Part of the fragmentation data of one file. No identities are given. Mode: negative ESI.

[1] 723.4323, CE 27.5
{"mz": [278.2205, 277.2170, 253.0925, 235.0818, 227.1283, 210.1209, 209.1176, 165.1275, 163.1119, 101.0233, 83.0489, 71.0125, 59.0125],
 "intensity": [69, 747, 87, 32, 110, 58, 999, 24, 37, 28, 41, 30, 43]}

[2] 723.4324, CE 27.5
{"mz": [278.2209, 277.2171, 253.0925, 227.1284, 210.1212, 209.1177, 199.1332, 165.1274, 163.1118, 101.0232, 83.0489, 71.0124, 59.0125],
 "intensity": [59, 632, 81, 211, 67, 999, 24, 24, 37, 30, 51, 32, 45]}

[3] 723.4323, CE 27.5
{"mz": [278.2207, 277.2171, 253.0925, 227.1284, 210.1210, 209.1176, 165.1277, 163.1119, 83.0490, 71.0125, 59.0125],
 "intensity": [47, 502, 77, 104, 61, 999, 23, 33, 40, 23, 26]}

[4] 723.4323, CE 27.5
{"mz": [294.2148, 293.2121, 277.2170, 275.2013, 253.0924, 227.1284, 212.1367, 211.1332, 209.1176, 195.1382, 183.1382, 101.0231, 71.0125, 59.0125],
 "intensity": [50, 601, 380, 49, 179, 79, 61, 999, 770, 54, 63, 43, 50, 61]}

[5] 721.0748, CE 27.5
{"mz": [721.0739, 642.1195, 641.1179, 521.0758, 461.0560, 389.0331, 359.0220, 341.0122, 330.0198, 329.0129, 175.0025, 165.0179, 165.0005, 163.0027],
 "intensity": [155, 161, 999, 162, 61, 112, 93, 71, 166, 96, 74, 69, 192, 52]}

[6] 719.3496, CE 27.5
{"mz": [688.3270, 687.3228, 209.1177, 197.1176, 179.1069, 163.1120, 101.0232, 96.9589, 83.0490, 80.9638, 79.9560, 71.0125, 69.0333, 59.0125],
 "intensity": [158, 999, 640, 667, 68, 43, 44, 781, 63, 64, 112, 60, 47, 67]}

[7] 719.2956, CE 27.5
{"mz": [719.2937, 687.3230, 209.1176, 197.1176, 96.9589, 80.9639, 79.9560],
 "intensity": [393, 73, 61, 66, 999, 67, 102]}

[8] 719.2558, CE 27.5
{"mz": [719.2551, 573.1972, 507.1510, 361.0926, 211.0969, 196.0733, 195.0292, 181.0498, 169.0134, 168.0053, 153.0547, 151.0392, 125.0233, 123.0077],
 "intensity": [620, 176, 144, 201, 420, 723, 182, 999, 239, 79, 66, 159, 168, 83]}

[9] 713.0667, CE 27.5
{"mz": [301.0352, 96.9589, 79.9561],
 "intensity": [77, 999, 29]}

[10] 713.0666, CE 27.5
{"mz": [615.0989, 317.0299, 178.9979, 151.0028, 96.9589, 79.9560],
 "intensity": [68, 93, 26, 25, 999, 30]}

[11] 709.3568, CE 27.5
{"mz": [709.3654, 637.3226, 506.4244, 447.2243, 293.2112, 225.1130, 211.1335, 207.1019, 199.0971, 183.1382, 171.1021, 101.0231, 96.9592, 59.0125],
 "intensity": [113, 88, 85, 82, 74, 131, 999, 153, 387, 104, 73, 96, 120, 451]}

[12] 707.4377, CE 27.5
{"mz": [471.1639, 447.2228, 278.2206, 277.2171, 253.0925, 212.1366, 211.1333, 183.1384, 152.9948, 101.0233, 78.9577, 71.0125, 59.0125],
 "intensity": [30, 38, 59, 526, 70, 55, 999, 65, 42, 23, 33, 29, 33]}

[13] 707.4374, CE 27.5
{"mz": [278.2204, 277.2170, 253.0925, 235.0818, 212.1367, 211.1333, 183.1380, 152.9949, 101.0231, 89.0231, 71.0125, 59.0125],
 "intensity": [96, 999, 83, 51, 43, 745, 43, 21, 31, 21, 33, 50]}

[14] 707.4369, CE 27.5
{"mz": [447.2235, 278.2206, 277.2171, 253.0926, 235.0823, 212.1366, 211.1333, 183.1382, 101.0232, 71.0125, 59.0125],
 "intensity": [39, 44, 568, 66, 20, 51, 999, 64, 22, 26, 27]}

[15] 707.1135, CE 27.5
{"mz": [96.9589, 79.9561],
 "intensity": [999, 29]}

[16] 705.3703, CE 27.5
{"mz": [300.9994, 253.0923, 227.1288, 211.1329, 210.1215, 209.1178, 169.0134, 125.0235, 123.0076, 101.0231, 96.9588, 83.0489, 71.0126, 59.0125],
 "intensity": [61, 61, 162, 59, 64, 999, 101, 63, 42, 43, 44, 48, 53, 50]}

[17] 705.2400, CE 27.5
{"mz": [705.2394, 559.1819, 363.1076, 362.1005, 348.0842, 347.0771, 183.0290, 169.0133, 168.0055, 166.9977, 139.0026, 125.0233, 123.0076, 95.0126],
 "intensity": [999, 483, 195, 408, 102, 164, 186, 325, 102, 122, 98, 215, 290, 88]}

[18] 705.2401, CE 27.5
{"mz": [705.2393, 559.1823, 493.1352, 347.0774, 211.0969, 196.0734, 181.0498, 169.0133, 168.0055, 151.0028, 140.0106, 139.0027, 125.0234, 123.0076],
 "intensity": [788, 197, 280, 122, 87, 259, 364, 999, 109, 61, 89, 75, 780, 100]}

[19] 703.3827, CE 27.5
{"mz": [411.0541, 380.8073, 277.2163, 255.2313, 171.1014, 78.9577, 71.0445],
 "intensity": [412, 400, 979, 672, 999, 481, 914]}

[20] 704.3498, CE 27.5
{"mz": [704.3494, 589.3237, 169.0133, 149.0450, 131.0337, 125.0233, 115.0026, 101.0231, 99.0076, 89.0232, 88.0391, 73.0282, 71.0125, 59.0125],
 "intensity": [999, 193, 86, 59, 61, 66, 140, 137, 226, 287, 289, 108, 446, 215]}

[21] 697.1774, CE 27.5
{"mz": [121.0284, 59.0125],
 "intensity": [22, 999]}

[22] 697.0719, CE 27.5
{"mz": [301.0347, 96.9589, 79.9560],
 "intensity": [54, 999, 30]}

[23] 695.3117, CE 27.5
{"mz": [695.3103, 152.9949, 78.9578, 59.0125],
 "intensity": [520, 21, 134, 999]}

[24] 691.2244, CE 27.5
{"mz": [691.2234, 539.2122, 491.1926, 169.0133, 168.0056, 165.0550, 151.0026, 150.0312, 139.0027, 125.0234, 123.0076, 107.0127, 96.9589, 71.0125],
 "intensity": [999, 85, 102, 968, 200, 128, 105, 132, 71, 929, 181, 88, 71, 81]}

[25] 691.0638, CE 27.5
{"mz": [691.0639, 612.1103, 611.1072, 491.0656, 389.0333, 359.0224, 341.0116, 330.0199, 329.0132, 175.0025, 165.0184, 165.0009, 163.0029, 151.0029],
 "intensity": [229, 134, 999, 148, 104, 76, 48, 133, 67, 48, 64, 137, 45, 44]}

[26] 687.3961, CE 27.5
{"mz": [687.3961, 526.3462, 525.3430, 524.3340, 507.3328, 479.3387, 464.3142, 345.2280, 179.1069, 178.0994, 164.0835, 163.0755, 150.0677, 149.0597],
 "intensity": [999, 43, 273, 26, 25, 89, 62, 54, 203, 28, 80, 92, 445, 54]}

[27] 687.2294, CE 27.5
{"mz": [687.2289, 542.1746, 541.1714, 523.1607, 511.1607, 508.1384, 496.1380, 183.0292, 169.0134, 168.0054, 166.9976, 139.0025, 125.0234, 123.0076],
 "intensity": [999, 75, 511, 243, 683, 97, 127, 103, 273, 90, 95, 95, 254, 282]}

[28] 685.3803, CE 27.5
{"mz": [685.3806, 625.2869, 523.3272, 477.3221, 461.2035, 179.1071, 165.0911, 164.0835, 163.0753, 150.0677, 97.0281, 89.0232, 71.0126, 59.0125],
 "intensity": [999, 178, 254, 71, 76, 157, 54, 67, 55, 325, 66, 120, 117, 127]}

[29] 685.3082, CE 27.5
{"mz": [626.2910, 625.2864, 461.2023, 293.0886, 169.0134, 165.0914, 149.0448, 125.0234, 123.0077, 101.0232, 99.0076, 89.0232, 71.0125, 59.0125],
 "intensity": [160, 999, 118, 85, 145, 225, 151, 216, 93, 171, 173, 434, 360, 374]}

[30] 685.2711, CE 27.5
{"mz": [377.1602, 330.1422, 329.1392, 314.1157, 307.1031, 263.0770, 195.0655, 165.0548, 164.0469, 150.0314, 149.0234, 101.0232, 75.0074, 71.0125],
 "intensity": [251, 93, 999, 280, 240, 120, 118, 211, 166, 187, 648, 89, 67, 124]}

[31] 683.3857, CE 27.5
{"mz": [683.3851, 521.3312, 169.0132, 125.0232, 119.0338, 113.0234, 101.0232, 96.9588, 89.0231, 85.0282, 83.0124, 73.0282, 71.0125, 59.0125],
 "intensity": [999, 189, 58, 62, 75, 119, 284, 88, 187, 147, 62, 75, 374, 383]}

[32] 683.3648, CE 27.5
{"mz": [624.3464, 623.3434, 405.2639, 387.2538, 369.2419, 359.2581, 293.2118, 235.0822, 171.1018, 113.0235, 101.0232, 89.0232, 71.0125, 59.0125],
 "intensity": [155, 999, 218, 395, 113, 69, 115, 91, 295, 62, 88, 64, 160, 474]}

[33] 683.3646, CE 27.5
{"mz": [624.3477, 623.3432, 405.2640, 387.2541, 369.2434, 359.2594, 343.2630, 235.0818, 171.1017, 113.0234, 101.0232, 89.0231, 71.0125, 59.0125],
 "intensity": [140, 999, 289, 389, 91, 69, 69, 91, 85, 68, 98, 57, 129, 526]}

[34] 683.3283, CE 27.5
{"mz": [683.3275, 531.3164, 271.0457, 211.0238, 169.0133, 168.0056, 151.0027, 140.0105, 139.0027, 125.0233, 123.0077, 107.0126, 71.0125, 59.0125],
 "intensity": [999, 47, 56, 82, 232, 52, 81, 36, 47, 212, 152, 61, 45, 35]}

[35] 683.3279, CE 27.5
{"mz": [683.3276, 531.3152, 271.0463, 211.0241, 169.0133, 168.0054, 151.0028, 140.0105, 139.0028, 125.0233, 123.0076, 107.0127, 71.0126, 59.0124],
 "intensity": [999, 41, 51, 79, 265, 55, 74, 36, 43, 216, 144, 46, 31, 34]}

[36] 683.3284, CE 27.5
{"mz": [683.3280, 531.3168, 169.0134, 168.0056, 151.0028, 140.0109, 139.0026, 125.0234, 123.0077, 111.0074, 107.0128, 95.0125, 71.0125, 59.0126],
 "intensity": [999, 50, 220, 56, 91, 53, 65, 193, 194, 31, 48, 26, 43, 39]}

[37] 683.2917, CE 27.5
{"mz": [683.2908, 169.0132, 168.0055, 140.0106, 139.0028, 136.9870, 127.0025, 125.0237, 124.0153, 123.0076, 111.0076, 96.9585, 71.0123, 59.0126],
 "intensity": [999, 97, 259, 244, 161, 105, 63, 72, 59, 49, 162, 28, 43, 64]}

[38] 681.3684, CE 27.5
{"mz": [681.3685, 622.3475, 621.3463, 483.2026, 389.1650, 355.1219, 352.0840, 320.0945, 291.1964, 273.1860, 247.2061, 165.1278, 93.0333, 59.0124],
 "intensity": [999, 57, 339, 32, 203, 56, 86, 102, 141, 34, 93, 124, 73, 103]}

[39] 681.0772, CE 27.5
{"mz": [285.0403, 96.9589, 79.9561],
 "intensity": [33, 999, 28]}

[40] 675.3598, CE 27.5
{"mz": [675.3597, 300.9974, 169.0134, 168.0059, 151.0028, 139.0025, 125.0234, 123.0078, 107.0129, 101.0233, 96.9588, 85.0283, 71.0125, 59.0123],
 "intensity": [999, 49, 265, 54, 98, 59, 236, 187, 51, 38, 75, 30, 55, 41]}

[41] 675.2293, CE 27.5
{"mz": [675.2288, 529.1719, 493.1350, 347.0770, 183.0290, 181.0861, 169.0133, 168.0056, 166.0626, 151.0027, 125.0233, 123.0077, 121.0284, 107.0127],
 "intensity": [661, 190, 132, 66, 85, 74, 999, 116, 241, 80, 723, 89, 75, 65]}

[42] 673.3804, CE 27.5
{"mz": [673.3801, 511.3260, 465.3228, 345.2293, 341.1384, 326.1157, 209.1171, 169.0134, 165.0913, 149.0599, 136.0520, 125.0235, 123.0078, 96.9589],
 "intensity": [999, 282, 121, 62, 49, 49, 49, 173, 284, 48, 367, 118, 75, 131]}

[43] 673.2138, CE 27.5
{"mz": [673.2137, 494.1541, 493.1503, 478.1266, 463.1035, 327.1234, 169.0134, 168.0053, 166.9978, 140.0106, 139.0027, 125.0233, 123.0077, 95.0126],
 "intensity": [244, 139, 999, 209, 39, 71, 115, 44, 115, 59, 69, 156, 283, 66]}

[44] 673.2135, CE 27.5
{"mz": [673.2133, 170.0166, 169.0133, 126.0267, 125.0233, 107.0127, 69.0333],
 "intensity": [372, 34, 999, 24, 810, 131, 22]}

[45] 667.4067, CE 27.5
{"mz": [278.2206, 277.2171, 253.0924, 235.0821, 172.1051, 171.1018, 71.0126, 59.0125],
 "intensity": [87, 999, 65, 29, 35, 905, 20, 29]}

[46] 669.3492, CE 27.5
{"mz": [669.3489, 517.3368, 169.0134, 151.0026, 141.0181, 140.0104, 139.0027, 125.0234, 123.0077, 111.0074, 107.0126, 96.9589, 71.0125, 59.0126],
 "intensity": [999, 44, 183, 90, 22, 41, 41, 165, 174, 28, 52, 27, 34, 52]}

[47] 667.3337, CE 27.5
{"mz": [667.3333, 515.3226, 169.0133, 168.0053, 151.0027, 141.0188, 140.0107, 139.0025, 125.0234, 123.0077, 111.0078, 107.0125, 95.0127, 59.0126],
 "intensity": [999, 57, 201, 32, 109, 28, 45, 54, 214, 200, 31, 43, 29, 40]}

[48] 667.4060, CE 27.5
{"mz": [278.2203, 277.2170, 253.0923, 172.1053, 171.1017],
 "intensity": [44, 491, 47, 45, 999]}

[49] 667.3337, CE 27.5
{"mz": [667.3331, 429.1202, 401.1250, 271.0454, 261.0041, 211.0242, 169.0135, 168.0050, 151.0031, 125.0234, 123.0078, 107.0127, 71.0125, 59.0125],
 "intensity": [999, 56, 46, 49, 103, 86, 223, 49, 77, 221, 165, 59, 52, 52]}

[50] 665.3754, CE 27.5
{"mz": [665.3752, 503.3227, 300.9991, 161.0447, 119.0338, 113.0233, 101.0232, 96.9589, 89.0232, 85.0282, 83.0126, 73.0282, 71.0125, 59.0125],
 "intensity": [999, 253, 43, 46, 85, 145, 287, 70, 202, 163, 56, 95, 397, 368]}

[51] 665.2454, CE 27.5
{"mz": [648.1587, 308.0786, 279.0511, 188.0356, 175.0031, 169.0127, 164.0428, 163.0391, 133.0286, 133.0131, 125.0233, 119.0491, 115.0025, 71.0126],
 "intensity": [56, 24, 49, 21, 22, 28, 32, 999, 22, 29, 23, 405, 61, 112]}

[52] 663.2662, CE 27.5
{"mz": [615.2430, 451.1611, 403.1398, 389.1613, 225.0763, 211.0970, 210.0526, 196.0732, 195.0656, 181.0497, 180.0420, 179.0342, 165.0184, 137.0234],
 "intensity": [137, 134, 400, 125, 952, 417, 140, 422, 919, 535, 627, 331, 999, 188]}

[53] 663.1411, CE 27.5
{"mz": [332.0706, 331.0668, 271.0463, 211.0238, 169.0133, 151.0031, 125.0233, 123.0076, 101.0232, 89.0232, 71.0126, 59.0125],
 "intensity": [56, 999, 49, 64, 412, 99, 163, 100, 34, 26, 54, 65]}

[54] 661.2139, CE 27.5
{"mz": [661.2134, 529.1711, 347.0773, 313.0562, 285.0405, 183.0289, 169.0133, 168.0056, 166.0626, 151.0026, 125.0234, 123.0076, 121.0285, 107.0127],
 "intensity": [663, 655, 94, 101, 194, 77, 999, 94, 257, 82, 753, 136, 80, 76]}

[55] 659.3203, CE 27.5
{"mz": [623.3438, 578.2723, 577.2687, 299.0436, 277.2173, 225.0052, 164.9857, 152.9953, 148.9908, 94.9797, 80.9639, 79.9562, 78.9577, 71.0125],
 "intensity": [67, 174, 999, 101, 75, 186, 111, 65, 59, 116, 597, 104, 119, 87]}

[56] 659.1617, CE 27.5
{"mz": [659.1619, 508.1547, 507.1507, 367.1038, 223.0606, 205.0500, 191.0333, 190.0264, 175.0029, 164.0470, 151.0028, 149.0234, 124.0158, 123.0077],
 "intensity": [445, 100, 999, 82, 91, 722, 101, 723, 215, 81, 215, 96, 148, 555]}

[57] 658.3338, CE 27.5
{"mz": [502.2917, 277.2173, 141.0160, 59.0125],
 "intensity": [25, 33, 740, 999]}

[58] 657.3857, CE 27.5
{"mz": [657.3855, 496.3359, 495.3326, 494.3235, 477.3224, 449.3268, 434.3035, 329.2330, 211.1334, 165.0912, 164.0833, 150.0677, 149.0598, 136.0520],
 "intensity": [999, 42, 331, 36, 41, 180, 38, 77, 44, 187, 49, 57, 83, 410]}

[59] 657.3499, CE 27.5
{"mz": [657.3499, 495.3691, 211.1339, 209.1176, 169.0133, 151.0026, 150.0676, 140.0107, 139.0027, 125.0233, 123.0077, 112.9362, 107.0125, 96.9590],
 "intensity": [999, 108, 161, 274, 223, 102, 66, 53, 57, 193, 172, 109, 50, 49]}

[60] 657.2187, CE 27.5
{"mz": [657.2188, 512.1632, 511.1605, 326.1151, 311.0926, 183.0292, 170.0170, 169.0134, 168.0056, 139.0388, 125.0234, 124.0155, 123.0076, 107.0127],
 "intensity": [638, 34, 267, 38, 52, 77, 33, 999, 63, 23, 735, 50, 38, 129]}

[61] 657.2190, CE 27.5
{"mz": [657.2185, 511.1605, 493.1505, 482.1532, 481.1501, 478.1266, 466.1264, 315.1236, 183.0291, 169.0134, 168.0056, 166.9976, 125.0233, 123.0077],
 "intensity": [999, 328, 245, 94, 620, 170, 158, 116, 137, 246, 84, 112, 280, 306]}

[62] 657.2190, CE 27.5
{"mz": [657.2186, 183.0293, 170.0168, 169.0133, 126.0267, 125.0234, 107.0127],
 "intensity": [353, 21, 29, 999, 26, 749, 122]}

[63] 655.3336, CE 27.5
{"mz": [655.3328, 449.3271, 271.0456, 211.0247, 209.1171, 169.0134, 168.0053, 151.0028, 139.0025, 136.0519, 125.0234, 123.0077, 107.0124, 71.0124],
 "intensity": [999, 56, 52, 72, 50, 263, 56, 113, 50, 62, 215, 172, 50, 54]}

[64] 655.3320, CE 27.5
{"mz": [595.3050, 535.2750, 391.1987, 359.2189, 339.0026, 277.2159, 275.0616, 171.9454, 141.0161, 59.0125],
 "intensity": [26, 80, 36, 21, 39, 58, 76, 39, 699, 999]}

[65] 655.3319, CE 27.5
{"mz": [535.2773, 391.1990, 339.0023, 277.2180, 275.0620, 141.0159, 71.0127, 69.9432, 59.0125],
 "intensity": [34, 21, 33, 33, 44, 682, 23, 37, 999]}

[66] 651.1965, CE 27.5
{"mz": [98.0235, 96.9589, 79.9561, 78.9577],
 "intensity": [66, 999, 38, 82]}

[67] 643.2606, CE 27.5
{"mz": [438.1839, 437.1813, 390.1634, 389.1606, 374.1361, 359.1124, 225.0762, 211.0969, 195.0654, 181.0499, 180.0419, 179.0341, 165.0184, 59.0125],
 "intensity": [20, 152, 22, 221, 33, 22, 172, 33, 100, 20, 63, 60, 70, 999]}

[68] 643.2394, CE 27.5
{"mz": [481.3538, 417.1558, 387.1471, 225.0763, 210.0527, 195.0656, 181.0495, 180.0420, 179.0342, 166.0257, 165.0184, 137.0234, 136.0519, 96.9589],
 "intensity": [136, 101, 56, 730, 127, 794, 114, 563, 139, 80, 999, 188, 59, 67]}

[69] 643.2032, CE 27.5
{"mz": [643.2028, 491.1924, 359.1500, 344.1265, 151.0027, 141.0183, 139.0027, 123.0077, 109.0283, 95.0125, 89.0231, 79.0176, 71.0125, 59.0125],
 "intensity": [999, 266, 243, 136, 509, 93, 101, 674, 53, 66, 61, 60, 87, 99]}

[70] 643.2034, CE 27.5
{"mz": [643.2021, 491.1929, 359.1498, 344.1266, 300.9983, 169.0135, 151.0027, 141.0184, 139.0027, 125.0231, 123.0076, 95.0126, 71.0126, 59.0125],
 "intensity": [999, 219, 273, 169, 84, 152, 553, 112, 140, 89, 812, 99, 121, 240]}

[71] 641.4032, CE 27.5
{"mz": [447.2229, 332.1920, 331.1885, 331.1522, 313.1776, 309.2067, 291.1964, 253.0929, 247.2062, 212.1367, 211.1332, 183.1382, 165.1272, 151.0758],
 "intensity": [50, 48, 537, 76, 138, 295, 181, 42, 32, 62, 999, 77, 25, 25]}

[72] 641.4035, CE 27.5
{"mz": [641.4062, 313.1783, 309.2070, 291.1965, 233.1154, 211.1333, 207.0995, 201.1125, 197.1176, 193.0839, 171.1018, 137.0961, 119.0854, 69.0332],
 "intensity": [270, 134, 435, 107, 233, 348, 237, 75, 165, 189, 999, 296, 94, 54]}

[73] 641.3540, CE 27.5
{"mz": [447.2234, 253.0926, 212.1368, 211.1334, 183.1382],
 "intensity": [44, 37, 57, 999, 63]}

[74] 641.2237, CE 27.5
{"mz": [641.2235, 609.1959, 467.0964, 447.2235, 305.0308, 277.0352, 253.0926, 245.0085, 230.9924, 229.0139, 211.1333, 183.1380, 96.9588, 59.0123],
 "intensity": [999, 36, 54, 44, 105, 44, 33, 38, 46, 74, 824, 51, 45, 41]}

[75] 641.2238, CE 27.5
{"mz": [641.2231, 447.2238, 305.0299, 253.0921, 229.0133, 212.1366, 211.1334, 193.1230, 183.1385, 101.0232, 96.9588, 71.0125, 61.9871, 59.0125],
 "intensity": [551, 50, 49, 36, 35, 41, 999, 20, 56, 27, 41, 28, 21, 37]}

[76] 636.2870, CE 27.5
{"mz": [636.2870, 521.2605, 520.2760, 389.2179, 388.2337, 132.0292, 115.0026, 113.0231, 101.0232, 88.0391, 85.0283, 73.0282, 71.0126, 59.0125],
 "intensity": [999, 197, 76, 74, 52, 65, 137, 49, 96, 332, 57, 68, 310, 91]}

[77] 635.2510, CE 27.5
{"mz": [635.2511, 576.2354, 575.2289, 549.2107, 505.2240, 490.2007, 489.1902, 488.1845, 474.1664, 473.2094, 399.1417, 171.1015, 152.9947, 78.9577],
 "intensity": [999, 121, 140, 64, 71, 69, 56, 56, 100, 44, 93, 111, 42, 82]}

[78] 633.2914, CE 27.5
{"mz": [633.2910, 272.0490, 271.0457, 211.0241, 169.0133, 168.0055, 151.1117, 151.0028, 140.0105, 139.0027, 125.0233, 123.0076, 107.0128, 59.0125],
 "intensity": [999, 27, 397, 323, 316, 90, 29, 61, 37, 33, 201, 97, 35, 30]}

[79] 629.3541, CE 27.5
{"mz": [629.3542, 467.3014, 300.9994, 169.0132, 125.0234, 119.0339, 113.0233, 101.0232, 96.9589, 89.0231, 85.0282, 73.0281, 71.0125, 59.0125],
 "intensity": [999, 160, 105, 206, 136, 116, 199, 325, 94, 278, 205, 97, 553, 429]}

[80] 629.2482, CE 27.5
{"mz": [300.9994, 169.0134, 125.0232, 123.0078, 96.9589, 79.9561, 78.9577, 61.9870],
 "intensity": [25, 50, 37, 21, 999, 25, 36, 32]}

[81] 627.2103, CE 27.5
{"mz": [627.2079, 596.1837, 595.1827, 572.1552, 552.1954, 551.1940, 540.1592, 508.1734, 496.1681, 495.1675, 491.1706, 481.1505, 452.1458, 59.0122],
 "intensity": [999, 22, 96, 22, 104, 451, 45, 33, 44, 205, 22, 97, 36, 21]}

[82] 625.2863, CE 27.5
{"mz": [625.2856, 461.2029, 293.0878, 165.0913, 149.0446, 131.0340, 125.0234, 101.0232, 99.0076, 97.0283, 89.0232, 73.0282, 71.0125, 59.0125],
 "intensity": [557, 539, 222, 365, 488, 200, 226, 343, 358, 696, 999, 214, 760, 620]}

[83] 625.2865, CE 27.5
{"mz": [625.2825, 493.2442, 331.1912, 149.0446, 131.0340, 125.0234, 101.0232, 99.0075, 96.9588, 89.0232, 79.9560, 73.0282, 71.0125, 59.0125],
 "intensity": [999, 191, 263, 523, 183, 200, 339, 276, 653, 982, 224, 177, 748, 622]}

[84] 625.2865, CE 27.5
{"mz": [625.2865, 461.2030, 293.0880, 165.0912, 149.0446, 131.0340, 125.0233, 101.0232, 99.0075, 97.0283, 89.0232, 73.0282, 71.0125, 59.0125],
 "intensity": [632, 554, 213, 379, 468, 173, 227, 342, 337, 701, 999, 213, 753, 623]}

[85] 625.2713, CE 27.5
{"mz": [415.1451, 397.1347, 300.9990, 227.1281, 210.1207, 209.1176, 169.0133, 125.0232, 113.0235, 101.0231, 89.0232, 83.0489, 71.0125, 59.0125],
 "intensity": [158, 273, 44, 213, 67, 999, 77, 89, 52, 127, 146, 58, 146, 160]}

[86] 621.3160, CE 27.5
{"mz": [561.2939, 96.9589, 79.9560, 78.9578],
 "intensity": [22, 999, 27, 32]}

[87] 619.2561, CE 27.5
{"mz": [619.2569, 587.2277, 534.2226, 533.2188, 532.2104, 519.1979, 518.1953, 474.2016, 473.1989, 460.1840, 459.1824, 430.1811, 416.1632, 78.9577],
 "intensity": [563, 51, 74, 722, 81, 63, 413, 97, 176, 142, 999, 54, 144, 63]}

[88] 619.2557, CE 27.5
{"mz": [619.2558, 587.2305, 534.2215, 533.2191, 532.2112, 519.1990, 518.1958, 474.2045, 473.1984, 460.1855, 459.1825, 430.1818, 416.1638, 415.1567],
 "intensity": [778, 62, 143, 999, 76, 61, 380, 49, 123, 133, 809, 31, 145, 36]}

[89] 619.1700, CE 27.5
{"mz": [169.0134, 125.0233, 98.0235, 96.9589, 79.9561, 78.9578],
 "intensity": [41, 31, 43, 999, 31, 70]}

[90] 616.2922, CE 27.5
{"mz": [96.9589, 79.9561],
 "intensity": [999, 20]}

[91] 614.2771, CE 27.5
{"mz": [96.9589, 79.9560],
 "intensity": [999, 23]}
